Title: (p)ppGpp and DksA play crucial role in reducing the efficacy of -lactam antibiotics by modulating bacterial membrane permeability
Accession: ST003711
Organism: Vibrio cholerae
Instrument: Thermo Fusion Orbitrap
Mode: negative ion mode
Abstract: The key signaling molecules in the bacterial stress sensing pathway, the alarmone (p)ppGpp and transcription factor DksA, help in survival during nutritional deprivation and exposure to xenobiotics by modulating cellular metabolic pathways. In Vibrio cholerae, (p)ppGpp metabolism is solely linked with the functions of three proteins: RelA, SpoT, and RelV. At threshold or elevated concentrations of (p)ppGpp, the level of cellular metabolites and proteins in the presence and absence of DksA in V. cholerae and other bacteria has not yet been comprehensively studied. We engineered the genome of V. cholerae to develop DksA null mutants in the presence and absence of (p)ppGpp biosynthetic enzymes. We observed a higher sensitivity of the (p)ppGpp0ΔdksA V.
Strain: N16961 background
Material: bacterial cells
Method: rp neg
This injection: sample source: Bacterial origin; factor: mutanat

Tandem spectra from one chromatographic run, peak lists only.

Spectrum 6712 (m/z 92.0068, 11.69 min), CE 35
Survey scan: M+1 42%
TOP [above 70% of base peak]: m/z 78.994	66.743	55.648	71.275	52.249	73.979

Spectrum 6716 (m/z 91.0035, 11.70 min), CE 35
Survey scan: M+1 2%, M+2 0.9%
TOP [above 70% of base peak]: m/z 62.164	81.252	60.967	61.439	84.764

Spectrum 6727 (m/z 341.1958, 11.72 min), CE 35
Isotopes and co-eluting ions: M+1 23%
TOP [above 70% of base peak]: m/z 341.197
HIGH [30-70%]: m/z 185.008
MID [10-30%]: m/z 216.989	186.016	236.995
LOW [below 10%]: m/z 184.015	183.012	185.016	257.001	186.025	229.105	72.057

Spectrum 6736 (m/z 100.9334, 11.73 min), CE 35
TOP [above 70% of base peak]: m/z 52.643	50.240	51.868

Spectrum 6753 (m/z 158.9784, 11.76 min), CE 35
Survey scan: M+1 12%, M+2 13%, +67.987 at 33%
TOP [above 70% of base peak]: m/z 102.988
HIGH [30-70%]: m/z 130.983
MID [10-30%]: m/z 86.993	68.995
LOW [below 10%]: m/z 112.985	117.004

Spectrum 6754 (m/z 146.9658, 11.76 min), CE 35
TOP [above 70% of base peak]: m/z 61.988

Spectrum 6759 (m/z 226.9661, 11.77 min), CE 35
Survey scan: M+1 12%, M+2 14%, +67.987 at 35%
TOP [above 70% of base peak]: m/z 130.983
HIGH [30-70%]: m/z 92.995	102.988	158.978	142.992
MID [10-30%]: m/z 162.998	86.993
LOW [below 10%]: m/z 70.998	191.969	50.985

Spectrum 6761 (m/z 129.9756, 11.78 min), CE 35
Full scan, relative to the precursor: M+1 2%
TOP [above 70% of base peak]: m/z 61.988

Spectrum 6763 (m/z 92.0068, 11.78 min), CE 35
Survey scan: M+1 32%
TOP [above 70% of base peak]: m/z 71.128	72.493	55.588	55.239	90.038	70.851	55.393

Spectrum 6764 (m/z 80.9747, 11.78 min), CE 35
TOP [above 70% of base peak]: m/z 64.050	63.374	51.996	63.164	53.115	69.457

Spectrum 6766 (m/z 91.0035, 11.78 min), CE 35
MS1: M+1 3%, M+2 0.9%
TOP [above 70% of base peak]: m/z 66.175	52.242	51.866	62.600	63.583	61.678

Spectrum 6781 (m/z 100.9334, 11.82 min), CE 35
TOP [above 70% of base peak]: m/z 63.240	59.207	52.471	75.521	86.294	70.964	68.510	80.908	95.006

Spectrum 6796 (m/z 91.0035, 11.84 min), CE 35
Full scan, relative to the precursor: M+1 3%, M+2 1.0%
TOP [above 70% of base peak]: m/z 62.638	62.495	55.320

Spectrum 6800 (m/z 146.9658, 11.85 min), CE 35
TOP [above 70% of base peak]: m/z 61.988

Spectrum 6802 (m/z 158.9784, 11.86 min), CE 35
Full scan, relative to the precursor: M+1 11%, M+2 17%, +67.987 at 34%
TOP [above 70% of base peak]: m/z 102.988	130.983
MID [10-30%]: m/z 68.995	86.993
LOW [below 10%]: m/z 70.998	112.985	50.055

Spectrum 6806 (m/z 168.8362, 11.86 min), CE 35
TOP [above 70% of base peak]: m/z 168.836
LOW [below 10%]: m/z 82.954	77.929	96.991	84.056	54.027	54.927

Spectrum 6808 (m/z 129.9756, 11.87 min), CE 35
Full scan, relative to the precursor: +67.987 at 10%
TOP [above 70% of base peak]: m/z 61.988

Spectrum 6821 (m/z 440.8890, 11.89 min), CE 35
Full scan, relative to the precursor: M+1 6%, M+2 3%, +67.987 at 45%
TOP [above 70% of base peak]: m/z 174.956
HIGH [30-70%]: m/z 304.914	146.961
MID [10-30%]: m/z 311.168
LOW [below 10%]: m/z 316.983	266.986	336.990	183.012	288.936	160.976

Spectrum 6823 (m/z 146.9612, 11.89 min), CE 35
TOP [above 70% of base peak]: m/z 61.988

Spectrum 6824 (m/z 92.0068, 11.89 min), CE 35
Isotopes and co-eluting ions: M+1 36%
TOP [above 70% of base peak]: m/z 58.041	63.076	68.348	62.665	59.944

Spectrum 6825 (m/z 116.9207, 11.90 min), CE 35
TOP [above 70% of base peak]: m/z 99.925
LOW [below 10%]: m/z 100.926	73.029

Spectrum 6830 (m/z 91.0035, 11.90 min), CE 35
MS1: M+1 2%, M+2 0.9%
TOP [above 70% of base peak]: m/z 67.469	59.390	68.289	86.043
HIGH [30-70%]: m/z 58.839

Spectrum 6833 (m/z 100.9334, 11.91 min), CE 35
TOP [above 70% of base peak]: m/z 72.217	61.963	69.845	75.450	54.915	68.945

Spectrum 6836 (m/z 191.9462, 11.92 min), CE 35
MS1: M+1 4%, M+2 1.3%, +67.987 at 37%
TOP [above 70% of base peak]: m/z 61.988
LOW [below 10%]: m/z 163.951

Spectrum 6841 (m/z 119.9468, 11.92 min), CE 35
TOP [above 70% of base peak]: m/z 61.988

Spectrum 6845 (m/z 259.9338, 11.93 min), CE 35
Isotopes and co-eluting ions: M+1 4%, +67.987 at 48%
TOP [above 70% of base peak]: m/z 61.988
HIGH [30-70%]: m/z 191.946
MID [10-30%]: m/z 163.951
LOW [below 10%]: m/z 100.933	150.001	174.956	221.843	146.961	237.908

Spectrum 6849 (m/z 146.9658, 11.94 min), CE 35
TOP [above 70% of base peak]: m/z 61.988

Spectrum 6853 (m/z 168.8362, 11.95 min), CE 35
TOP [above 70% of base peak]: m/z 168.836
LOW [below 10%]: m/z 61.988	64.071	113.849	63.084

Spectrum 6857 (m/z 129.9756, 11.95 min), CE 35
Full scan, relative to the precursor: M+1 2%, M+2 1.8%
TOP [above 70% of base peak]: m/z 61.988

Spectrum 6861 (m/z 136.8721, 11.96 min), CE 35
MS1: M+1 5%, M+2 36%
TOP [above 70% of base peak]: m/z 93.034	61.789	69.418
HIGH [30-70%]: m/z 84.142

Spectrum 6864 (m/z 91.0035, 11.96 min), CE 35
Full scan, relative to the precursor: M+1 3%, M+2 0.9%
TOP [above 70% of base peak]: m/z 59.283	79.010	83.433	50.025	70.624	65.749	57.252

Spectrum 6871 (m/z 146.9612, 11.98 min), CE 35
TOP [above 70% of base peak]: m/z 61.988

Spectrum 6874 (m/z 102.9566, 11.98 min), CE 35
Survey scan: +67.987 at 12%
TOP [above 70% of base peak]: m/z 73.289	75.977	53.797	82.185	79.317	64.262

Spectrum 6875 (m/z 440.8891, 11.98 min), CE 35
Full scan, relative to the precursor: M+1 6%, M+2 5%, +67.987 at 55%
TOP [above 70% of base peak]: m/z 174.956
HIGH [30-70%]: m/z 304.914	146.961
MID [10-30%]: m/z 311.168
LOW [below 10%]: m/z 316.981

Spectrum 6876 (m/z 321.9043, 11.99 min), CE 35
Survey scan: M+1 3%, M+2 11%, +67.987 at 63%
TOP [above 70% of base peak]: m/z 61.988	191.946
MID [10-30%]: m/z 163.951	96.960
LOW [below 10%]: m/z 260.045	67.921	216.066	299.970	115.932	120.959	146.961	187.779	84.974	251.135

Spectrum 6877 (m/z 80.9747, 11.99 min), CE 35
TOP [above 70% of base peak]: m/z 75.953	71.621

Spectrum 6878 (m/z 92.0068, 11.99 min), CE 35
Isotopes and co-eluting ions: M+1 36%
TOP [above 70% of base peak]: m/z 51.949	84.408	60.710	60.644	69.682	72.753

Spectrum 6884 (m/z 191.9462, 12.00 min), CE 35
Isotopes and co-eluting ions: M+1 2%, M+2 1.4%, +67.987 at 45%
TOP [above 70% of base peak]: m/z 61.988
LOW [below 10%]: m/z 163.951

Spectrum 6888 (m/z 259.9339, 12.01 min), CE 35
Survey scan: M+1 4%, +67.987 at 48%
TOP [above 70% of base peak]: m/z 61.988
HIGH [30-70%]: m/z 191.946
MID [10-30%]: m/z 163.950
LOW [below 10%]: m/z 154.992	80.076

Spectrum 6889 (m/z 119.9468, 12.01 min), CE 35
TOP [above 70% of base peak]: m/z 61.988
LOW [below 10%]: m/z 101.755	111.711	51.881	99.782	53.859	73.759	106.832	73.611

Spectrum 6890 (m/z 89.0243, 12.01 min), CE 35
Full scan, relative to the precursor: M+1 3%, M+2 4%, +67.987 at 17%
TOP [above 70% of base peak]: m/z 89.024
MID [10-30%]: m/z 61.339	51.768	66.425	82.584	66.050	66.313

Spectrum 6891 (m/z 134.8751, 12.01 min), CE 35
TOP [above 70% of base peak]: m/z 89.024
HIGH [30-70%]: m/z 53.425	111.310	58.231	82.860	79.421	54.453

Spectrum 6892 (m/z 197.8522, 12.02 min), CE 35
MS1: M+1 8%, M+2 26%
TOP [above 70% of base peak]: m/z 61.988
LOW [below 10%]: m/z 129.975

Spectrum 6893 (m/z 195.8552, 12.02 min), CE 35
TOP [above 70% of base peak]: m/z 61.988
LOW [below 10%]: m/z 130.992	110.975	180.916	72.039	121.106	104.928

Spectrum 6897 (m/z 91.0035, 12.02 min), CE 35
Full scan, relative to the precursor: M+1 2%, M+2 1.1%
TOP [above 70% of base peak]: m/z 58.290	55.844	68.806	67.080	56.158	68.848

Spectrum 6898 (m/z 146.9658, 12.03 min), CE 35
TOP [above 70% of base peak]: m/z 61.988

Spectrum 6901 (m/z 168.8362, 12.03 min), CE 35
TOP [above 70% of base peak]: m/z 168.836
LOW [below 10%]: m/z 84.693	108.489	156.470	110.640	89.728	57.441	58.181

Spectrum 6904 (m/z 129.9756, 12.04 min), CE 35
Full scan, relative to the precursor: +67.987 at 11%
TOP [above 70% of base peak]: m/z 61.988

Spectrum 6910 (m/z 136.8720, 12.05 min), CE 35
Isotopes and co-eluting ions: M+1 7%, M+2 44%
TOP [above 70% of base peak]: m/z 93.034	104.923	69.512	132.479
HIGH [30-70%]: m/z 115.439	51.963

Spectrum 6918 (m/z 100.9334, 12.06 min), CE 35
TOP [above 70% of base peak]: m/z 64.912	94.060	63.003	68.966

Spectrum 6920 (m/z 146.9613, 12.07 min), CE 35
TOP [above 70% of base peak]: m/z 61.988
